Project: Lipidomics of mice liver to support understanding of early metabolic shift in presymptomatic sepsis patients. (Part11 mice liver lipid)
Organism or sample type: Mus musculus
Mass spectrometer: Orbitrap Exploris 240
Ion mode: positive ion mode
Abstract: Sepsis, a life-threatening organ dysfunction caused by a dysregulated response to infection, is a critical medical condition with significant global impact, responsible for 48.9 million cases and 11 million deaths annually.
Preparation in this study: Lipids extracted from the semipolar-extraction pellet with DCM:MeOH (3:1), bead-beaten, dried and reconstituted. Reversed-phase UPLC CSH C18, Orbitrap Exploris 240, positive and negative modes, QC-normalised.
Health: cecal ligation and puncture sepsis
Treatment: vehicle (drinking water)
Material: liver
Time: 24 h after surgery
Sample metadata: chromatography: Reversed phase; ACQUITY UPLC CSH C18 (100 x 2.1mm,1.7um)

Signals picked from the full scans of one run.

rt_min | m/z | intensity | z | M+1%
15.81 | 915.684 | 9.7e5 | 1 | 71
15.81 | 936.802 | 4.0e5 | - | -
15.82 | 944.770 | 1.7e6 | 1 | 65
15.82 | 900.800 | 1.6e6 | 1 | 58
15.82 | 965.700 | 9.8e5 | 1 | 61
15.82 | 970.786 | 9.8e5 | 1 | 62
15.82 | 949.726 | 9.8e5 | 1 | 76
15.82 | 1000.832 | 6.4e5 | 1 | 63
15.82 | 886.786 | 6.3e5 | 1 | 61
15.82 | 991.716 | 4.8e5 | 1 | 70
15.82 | 975.742 | 4.6e5 | 1 | 67
15.82 | 986.817 | 3.2e5 | 1 | 67
15.82 | 1026.848 | 3.1e5 | 1 | 68
15.82 | 1012.831 | 1.7e5 | 1 | 60
15.82 | 753.559 | 1.6e5 | - | -
15.85 | 989.283 | 1.4e6 | 2 | 186
15.85 | 1277.354 | 3.3e5 | 1 | 94
15.85 | 1276.351 | 2.5e5 | - | -
15.85 | 701.193 | 1.9e5 | - | -
15.86 | 912.801 | 1.8e6 | 1 | 65
15.86 | 781.581 | 2.1e5 | - | -
15.86 | 777.236 | 1.9e5 | - | -
15.87 | 937.802 | 3.3e5 | - | -
15.87 | 911.783 | 2.1e5 | - | -
15.87 | 966.845 | 2.0e5 | 1 | 61
15.88 | 1176.819 | 2.4e5 | - | -
15.88 | 832.610 | 2.0e5 | - | -
15.88 | 754.692 | 2.0e5 | - | -
15.88 | 731.535 | 1.7e5 | - | -
15.90 | 683.600 | 1.3e6 | 1 | 43
15.90 | 721.553 | 1.2e6 | - | -
15.90 | 726.643 | 2.6e5 | - | -
15.90 | 770.706 | 2.5e5 | 1 | 71
15.90 | 514.395 | 2.1e5 | - | -
15.90 | 741.652 | 2.0e5 | - | -
15.90 | 687.506 | 1.6e5 | - | -
15.90 | 836.957 | 1.6e5 | - | -
15.91 | 203.086 | 3.6e5 | - | -
15.91 | 796.584 | 2.1e5 | - | -
15.91 | 955.707 | 1.9e5 | - | -
15.91 | 784.722 | 1.8e5 | - | -
15.91 | 908.770 | 1.6e5 | - | -
15.91 | 882.754 | 1.6e5 | - | -
15.91 | 344.228 | 1.6e5 | - | -
15.91 | 817.943 | 1.6e5 | 3 | 99
15.92 | 784.575 | 3.2e5 | - | -
15.92 | 727.645 | 2.2e5 | - | -
15.92 | 701.525 | 2.0e5 | 1 | 65
15.92 | 495.428 | 1.9e5 | - | -
15.93 | 988.833 | 1.7e6 | 1 | 74
15.93 | 974.816 | 1.6e6 | 1 | 70
15.93 | 961.798 | 3.2e5 | - | -
15.93 | 495.930 | 2.6e5 | - | -
15.93 | 782.082 | 1.8e5 | - | -
15.94 | 973.804 | 4.1e5 | - | -
15.94 | 832.738 | 2.0e5 | - | -
15.94 | 704.517 | 1.8e5 | - | -
15.94 | 694.520 | 1.8e5 | - | -
15.94 | 987.812 | 1.6e5 | - | -
15.96 | 863.269 | 1.6e5 | - | -
15.96 | 977.759 | 1.6e5 | - | -
15.97 | 722.559 | 5.6e5 | - | -
15.97 | 915.819 | 2.6e5 | - | -
15.98 | 858.755 | 7.6e5 | 1 | 61
15.98 | 863.710 | 4.8e5 | 1 | 57
15.98 | 879.686 | 2.7e5 | 1 | 65
15.99 | 1026.293 | 1.0e6 | 2 | 171
15.99 | 905.698 | 1.9e5 | 1 | 68
16.01 | 884.770 | 4.8e5 | 1 | 70
16.01 | 889.726 | 3.0e5 | 1 | 56
16.02 | 996.801 | 1.7e5 | 1 | 52
16.02 | 245.100 | 1.6e5 | - | -
16.03 | 954.761 | 4.3e5 | 1 | 44
16.03 | 908.771 | 1.7e5 | 1 | 50
16.04 | 1004.864 | 5.4e5 | - | -
16.04 | 970.734 | 3.5e5 | - | -
16.04 | 1351.373 | 2.3e5 | 1 | 100
16.04 | 1006.873 | 1.9e5 | - | -
16.05 | 964.833 | 1.4e6 | 1 | 62
16.05 | 768.707 | 4.4e5 | 1 | 62
16.05 | 937.798 | 3.0e5 | - | -
16.05 | 824.769 | 3.0e5 | 1 | 70
16.05 | 963.813 | 2.0e5 | - | -
16.05 | 910.786 | 1.7e5 | - | -
16.05 | 796.738 | 1.7e5 | 1 | 67
16.05 | 992.859 | 1.6e5 | - | -
16.07 | 934.786 | 2.1e5 | 1 | 65
16.08 | 820.739 | 7.8e5 | 1 | 64
16.08 | 825.695 | 4.3e5 | 1 | 58
16.08 | 877.805 | 2.9e5 | - | -
16.08 | 841.668 | 2.6e5 | 1 | 50
16.08 | 862.786 | 1.8e5 | 1 | 57
16.09 | 867.684 | 1.9e6 | 1 | 55
16.11 | 888.801 | 1.4e6 | 1 | 67
16.11 | 794.723 | 2.9e5 | 1 | 45
16.12 | 1063.302 | 9.3e5 | 2 | 205
16.12 | 753.062 | 2.2e5 | - | -
16.13 | 740.221 | 2.5e5 | - | -
16.13 | 789.575 | 2.5e5 | - | -
16.13 | 483.408 | 2.4e5 | - | -
16.13 | 720.874 | 2.0e5 | - | -
16.13 | 665.499 | 2.0e5 | - | -
16.13 | 600.468 | 1.9e5 | - | -
16.13 | 811.102 | 1.9e5 | - | -
16.13 | 774.565 | 1.9e5 | - | -
16.13 | 778.578 | 1.8e5 | 3 | 130
16.14 | 972.801 | 9.0e5 | 1 | 71
16.14 | 203.086 | 7.9e5 | - | -
16.14 | 913.797 | 7.3e5 | - | -
16.14 | 886.786 | 5.1e5 | 1 | 43
16.14 | 935.684 | 4.4e5 | 1 | 79
16.14 | 203.081 | 4.1e5 | - | -
16.14 | 873.884 | 3.6e5 | - | -
16.14 | 484.384 | 3.2e5 | - | -
16.14 | 993.735 | 2.8e5 | - | -
16.14 | 716.521 | 2.6e5 | - | -
16.14 | 912.798 | 2.6e5 | - | -
16.14 | 977.759 | 2.5e5 | 1 | 88
16.14 | 961.697 | 2.3e5 | - | -
16.14 | 218.195 | 2.2e5 | - | -
16.14 | 269.226 | 2.0e5 | - | -
16.14 | 445.120 | 1.9e5 | - | -
16.14 | 521.829 | 1.8e5 | - | -
16.14 | 672.411 | 1.8e5 | - | -
16.14 | 791.587 | 1.7e5 | - | -
16.14 | 584.473 | 1.7e5 | - | -
16.14 | 473.377 | 1.7e5 | - | -
16.15 | 962.703 | 4.5e5 | 1 | 71
16.15 | 468.390 | 2.7e5 | - | -
16.15 | 752.561 | 2.5e5 | - | -
16.15 | 869.146 | 2.4e5 | - | -
16.15 | 396.332 | 2.3e5 | - | -
16.15 | 777.573 | 2.3e5 | - | -
16.15 | 227.450 | 2.0e5 | - | -
16.15 | 354.285 | 1.8e5 | - | -
16.15 | 799.587 | 1.6e5 | - | -
16.16 | 782.723 | 4.4e5 | - | -
16.16 | 968.861 | 3.6e5 | 1 | 53
16.16 | 759.228 | 2.1e5 | - | -
16.16 | 758.222 | 2.0e5 | - | -
16.17 | 714.618 | 1.5e6 | 1 | 55
16.17 | 369.352 | 3.5e5 | - | -
16.17 | 459.362 | 2.0e5 | - | -
16.17 | 798.594 | 1.6e5 | - | -
16.18 | 735.547 | 6.2e5 | - | -
16.18 | 838.785 | 3.2e5 | 1 | 58
16.18 | 704.516 | 2.7e5 | - | -
16.18 | 656.400 | 1.7e5 | - | -
16.18 | 1034.678 | 1.7e5 | - | -
16.19 | 964.833 | 1.6e6 | 1 | 65
16.19 | 719.574 | 3.1e5 | - | -
16.19 | 901.725 | 3.1e5 | 1 | 54
16.19 | 783.727 | 2.7e5 | - | -
16.19 | 811.602 | 1.9e5 | - | -
16.19 | 910.786 | 1.7e5 | 1 | 67
16.21 | 1004.864 | 1.2e6 | 1 | 72
16.21 | 974.815 | 5.2e5 | 1 | 60
16.21 | 977.835 | 4.0e5 | - | -
16.21 | 706.586 | 2.3e5 | - | -
16.21 | 787.678 | 2.2e5 | 1 | 68
16.22 | 953.757 | 1.6e6 | 1 | 74
16.22 | 969.731 | 1.3e6 | 1 | 68
16.22 | 990.848 | 5.9e5 | 1 | 73
16.22 | 995.743 | 2.4e5 | 1 | 56
16.22 | 808.739 | 1.9e5 | - | -
16.22 | 1425.390 | 1.9e5 | 1 | 137
16.22 | 1030.878 | 1.7e5 | - | -
16.23 | 1100.312 | 6.2e5 | - | -
16.23 | 979.773 | 2.6e5 | 1 | 66
16.23 | 685.436 | 1.8e5 | - | -
16.24 | 1100.812 | 1.4e6 | 2 | 152
16.24 | 742.675 | 1.7e5 | - | -
16.24 | 903.824 | 1.7e5 | - | -
16.26 | 860.770 | 1.0e6 | 1 | 60
16.26 | 865.726 | 5.9e5 | 1 | 56
16.26 | 917.836 | 3.8e5 | 1 | 30
16.26 | 881.700 | 3.3e5 | 1 | 70
16.27 | 971.740 | 5.4e5 | 1 | 55
16.28 | 955.770 | 6.3e5 | 1 | 67
16.28 | 1006.876 | 5.0e5 | 1 | 62
16.29 | 886.786 | 8.6e5 | 1 | 61
16.29 | 891.741 | 5.9e5 | 1 | 56
16.29 | 907.716 | 3.2e5 | 1 | 59
16.30 | 942.847 | 5.5e5 | - | -
16.32 | 919.715 | 1.9e6 | 1 | 60
16.32 | 945.726 | 1.1e6 | - | -
16.32 | 940.832 | 8.0e5 | 1 | 64
16.32 | 931.763 | 4.5e5 | 1 | 31
16.33 | 954.848 | 1.9e6 | 1 | 73
16.35 | 929.756 | 1.7e6 | 1 | 69
16.35 | 828.792 | 1.3e6 | - | -
16.35 | 946.735 | 7.5e5 | - | -
16.35 | 833.747 | 7.1e5 | - | -
16.35 | 884.854 | 6.1e5 | - | -
16.35 | 856.818 | 5.4e5 | - | -
16.35 | 1137.321 | 5.3e5 | 2 | 206
16.35 | 855.814 | 4.4e5 | - | -
16.35 | 870.832 | 4.3e5 | - | -
16.35 | 711.549 | 3.0e5 | 1 | 49
16.35 | 695.574 | 2.7e5 | 1 | 41
16.35 | 899.875 | 2.6e5 | - | -
16.35 | 913.892 | 2.4e5 | - | -
16.35 | 849.723 | 2.4e5 | - | -
16.35 | 720.537 | 2.1e5 | - | -
16.35 | 902.743 | 2.0e5 | - | -
16.35 | 750.556 | 1.9e5 | - | -
16.36 | 981.867 | 9.3e5 | - | -
16.36 | 953.835 | 4.2e5 | - | -
16.36 | 967.852 | 4.1e5 | - | -
16.36 | 801.693 | 3.7e5 | 1 | 63
16.36 | 690.619 | 3.5e5 | 1 | 55
16.37 | 796.739 | 8.4e5 | - | -
16.37 | 852.800 | 5.7e5 | 1 | 52
16.37 | 827.710 | 3.6e5 | - | -
16.37 | 974.297 | 3.0e5 | 2 | 112
16.37 | 976.294 | 2.3e5 | - | -
16.37 | 892.542 | 1.7e5 | - | -
16.37 | 843.684 | 1.6e5 | - | -
16.38 | 822.754 | 7.5e5 | 1 | 61
16.38 | 848.516 | 2.3e5 | - | -
16.38 | 740.553 | 2.1e5 | - | -
16.38 | 533.280 | 1.8e5 | - | -
16.38 | 864.800 | 1.8e5 | - | -
16.38 | 499.314 | 1.6e5 | - | -
16.39 | 869.700 | 1.2e6 | 1 | 59
16.39 | 283.175 | 2.9e5 | - | -
16.39 | 774.560 | 2.7e5 | - | -
16.39 | 616.463 | 2.6e5 | 1 | 55
16.39 | 743.545 | 2.5e5 | - | -
16.39 | 762.560 | 2.4e5 | - | -
16.39 | 836.623 | 2.4e5 | - | -
16.39 | 388.254 | 1.9e5 | - | -
16.39 | 711.397 | 1.8e5 | - | -
16.39 | 733.545 | 1.6e5 | - | -
16.40 | 890.817 | 1.2e6 | 1 | 83
16.40 | 203.086 | 7.0e5 | - | -
16.40 | 797.742 | 6.1e5 | 1 | 34
16.40 | 937.699 | 4.1e5 | - | -
16.40 | 888.802 | 3.6e5 | - | -
16.40 | 760.463 | 2.5e5 | - | -
16.40 | 788.579 | 2.4e5 | - | -
16.40 | 719.289 | 2.3e5 | - | -
16.40 | 963.710 | 2.2e5 | - | -
16.40 | 331.248 | 2.1e5 | - | -
16.40 | 731.536 | 2.0e5 | - | -
16.40 | 781.580 | 2.0e5 | 2 | 87
16.40 | 710.395 | 1.9e5 | - | -
16.40 | 476.306 | 1.9e5 | - | -
16.40 | 672.492 | 1.7e5 | - | -
16.40 | 780.575 | 1.7e5 | - | -
16.40 | 346.009 | 1.6e5 | - | -
16.42 | 947.739 | 7.2e5 | 1 | 59
16.42 | 700.595 | 4.3e5 | 1 | 27
16.42 | 964.717 | 4.1e5 | 1 | 97
16.42 | 889.802 | 3.3e5 | - | -
16.42 | 939.698 | 2.3e5 | - | -
16.42 | 745.547 | 2.1e5 | - | -
16.42 | 839.789 | 2.0e5 | 3 | 84
16.42 | 798.262 | 1.9e5 | 3 | 100
16.42 | 382.316 | 1.9e5 | - | -
16.42 | 705.520 | 1.9e5 | - | -
16.42 | 464.374 | 1.7e5 | - | -
16.42 | 779.247 | 1.7e5 | - | -
16.42 | 810.603 | 1.6e5 | - | -
16.43 | 915.814 | 8.7e5 | - | -
16.43 | 968.863 | 4.4e5 | 1 | 87
16.43 | 526.432 | 3.4e5 | 1 | 33
16.43 | 452.395 | 2.6e5 | - | -
16.43 | 643.485 | 2.5e5 | 1 | 59
16.43 | 720.872 | 2.4e5 | - | -
16.43 | 839.623 | 2.3e5 | 2 | 71
16.43 | 227.450 | 2.2e5 | - | -
16.43 | 565.355 | 2.0e5 | - | -
16.43 | 610.184 | 2.0e5 | - | -
16.43 | 304.896 | 1.7e5 | - | -
16.43 | 815.598 | 1.7e5 | - | -
16.43 | 623.805 | 1.6e5 | - | -
16.44 | 424.897 | 1.8e5 | - | -
16.44 | 732.544 | 1.6e5 | - | -
16.44 | 764.573 | 1.6e5 | - | -
16.45 | 982.879 | 8.8e5 | 1 | 69
16.45 | 1174.330 | 4.1e5 | 2 | 210
16.45 | 662.833 | 1.9e5 | - | -
16.45 | 658.510 | 1.8e5 | - | -
16.45 | 297.082 | 1.6e5 | - | -
16.46 | 931.773 | 9.0e5 | 1 | 71
16.46 | 948.750 | 4.0e5 | - | -
16.49 | 955.773 | 3.1e5 | 1 | 59
16.49 | 811.758 | 2.9e5 | - | -
16.49 | 971.748 | 2.1e5 | 1 | 78
16.49 | 1010.809 | 2.1e5 | 2 | 126
16.49 | 1006.879 | 2.0e5 | 1 | 65
16.49 | 977.835 | 1.6e5 | - | -
16.50 | 831.684 | 1.7e5 | 1 | 46
16.51 | 815.710 | 3.3e5 | 1 | 52
16.53 | 810.755 | 5.4e5 | - | -
16.53 | 866.818 | 3.8e5 | 1 | 59
16.53 | 836.770 | 2.4e5 | 1 | 65
16.54 | 862.786 | 4.5e5 | 1 | 55
16.54 | 671.574 | 3.9e5 | 1 | 49
16.54 | 867.741 | 2.6e5 | 1 | 64
16.54 | 973.756 | 2.0e5 | 1 | 54
16.54 | 919.851 | 1.9e5 | - | -
16.54 | 666.619 | 1.6e5 | 1 | 62
16.55 | 1211.840 | 5.9e5 | 2 | 157
16.55 | 944.864 | 4.8e5 | 1 | 69
16.55 | 952.832 | 4.5e5 | - | -
16.55 | 687.548 | 4.2e5 | 1 | 50
16.55 | 957.789 | 2.7e5 | 1 | 68
16.55 | 1211.340 | 2.4e5 | - | -
16.55 | 1008.894 | 2.4e5 | 1 | 67
16.55 | 1320.159 | 2.4e5 | 1 | 99
16.56 | 888.801 | 7.9e5 | 1 | 59
16.56 | 893.757 | 5.2e5 | 1 | 58
16.56 | 909.731 | 2.5e5 | 1 | 63
16.65 | 1248.348 | 2.1e5 | 2 | 224
16.65 | 777.235 | 1.7e5 | - | -
16.65 | 724.536 | 1.5e5 | - | -
16.66 | 871.715 | 6.5e5 | 1 | 55
16.66 | 743.545 | 2.1e5 | - | -
16.66 | 203.086 | 1.9e5 | - | -
16.67 | 855.741 | 1.3e6 | 1 | 68
16.67 | 880.832 | 9.4e5 | 1 | 56
16.67 | 829.725 | 7.8e5 | 1 | 55
16.67 | 845.701 | 2.8e5 | 1 | 55
16.67 | 917.829 | 2.6e5 | - | -
16.67 | 701.192 | 2.2e5 | - | -
16.67 | 774.566 | 2.0e5 | 1 | 40
16.67 | 691.507 | 1.7e5 | - | -
16.67 | 806.794 | 1.6e5 | - | -
16.68 | 944.864 | 1.6e6 | 1 | 60
16.68 | 930.846 | 1.6e6 | 1 | 53
16.68 | 824.770 | 1.4e6 | 1 | 62
16.68 | 892.832 | 6.6e5 | 1 | 59
16.68 | 834.827 | 6.3e5 | 1 | 58
16.68 | 778.764 | 4.3e5 | 1 | 57
16.68 | 783.720 | 3.6e5 | 1 | 51
16.68 | 866.818 | 2.8e5 | 1 | 85
16.68 | 943.844 | 2.0e5 | - | -
16.68 | 811.102 | 1.8e5 | - | -
16.68 | 636.478 | 1.6e5 | - | -
16.69 | 923.746 | 1.8e6 | 1 | 61
16.69 | 928.832 | 1.6e6 | 1 | 66
16.69 | 933.789 | 7.2e5 | 1 | 68
16.69 | 984.895 | 7.1e5 | 1 | 84
16.69 | 949.759 | 4.0e5 | 1 | 75
16.69 | 970.879 | 3.9e5 | 1 | 52
16.69 | 723.535 | 2.5e5 | - | -
16.69 | 1327.014 | 2.2e5 | 1 | 102
16.69 | 774.691 | 2.0e5 | - | -
16.70 | 1084.827 | 1.8e5 | 2 | 89
16.70 | 585.444 | 1.5e5 | - | -
16.80 | 843.741 | 1.8e5 | 1 | 62
16.81 | 890.813 | 2.1e5 | 1 | 60
16.82 | 894.849 | 3.4e5 | 1 | 62
16.82 | 838.786 | 3.1e5 | 1 | 59
16.82 | 916.877 | 1.9e5 | 1 | 65
16.82 | 865.760 | 1.7e5 | 1 | 71
16.83 | 860.806 | 2.2e5 | 1 | 59
16.83 | 834.790 | 2.0e5 | 1 | 54
16.83 | 890.856 | 1.6e5 | - | -
16.84 | 1354.250 | 5.5e5 | 1 | 86
16.84 | 1337.264 | 3.1e5 | - | -
16.84 | 703.709 | 1.6e5 | - | -
16.86 | 675.678 | 1.4e6 | 1 | 49
16.86 | 680.634 | 8.4e5 | 1 | 50
16.86 | 1326.278 | 4.7e5 | 1 | 107
16.86 | 696.607 | 3.4e5 | 1 | 56
16.86 | 1332.320 | 2.8e5 | - | -
16.86 | 1026.996 | 2.2e5 | 1 | 78
16.86 | 1316.294 | 1.7e5 | 1 | 65
16.87 | 1331.233 | 6.5e5 | 1 | 87
16.93 | 904.833 | 1.1e6 | 1 | 63
16.93 | 878.817 | 6.8e5 | 1 | 65
16.93 | 909.789 | 6.7e5 | 1 | 57
16.93 | 960.895 | 6.2e5 | 1 | 70
16.93 | 934.879 | 4.8e5 | 1 | 57
16.93 | 883.772 | 4.6e5 | 1 | 62
16.93 | 925.762 | 3.6e5 | 1 | 77
16.93 | 935.805 | 2.9e5 | 1 | 61
16.93 | 986.911 | 2.2e5 | 1 | 90
16.94 | 852.801 | 6.2e5 | 1 | 63
16.94 | 930.848 | 4.8e5 | 1 | 64
16.94 | 908.864 | 4.4e5 | 1 | 65
16.94 | 932.861 | 3.1e5 | - | -
16.94 | 946.879 | 2.3e5 | 1 | 61
16.94 | 899.746 | 2.2e5 | 1 | 75
16.94 | 873.731 | 2.0e5 | 1 | 60
16.94 | 920.864 | 1.7e5 | 1 | 56
16.96 | 857.757 | 4.1e5 | 1 | 55
16.98 | 1295.178 | 1.9e5 | 1 | 105
17.20 | 880.832 | 5.0e5 | 1 | 58
17.20 | 885.789 | 2.9e5 | 1 | 62
17.21 | 936.895 | 2.7e5 | 1 | 63
17.43 | 964.927 | 1.8e5 | 1 | 80
17.44 | 908.864 | 2.9e5 | 1 | 71
17.44 | 913.820 | 1.7e5 | 1 | 65
17.76 | 1123.016 | 2.0e5 | 1 | 80
17.76 | 1071.909 | 1.6e5 | 1 | 76
17.77 | 1195.124 | 3.2e5 | 1 | 89
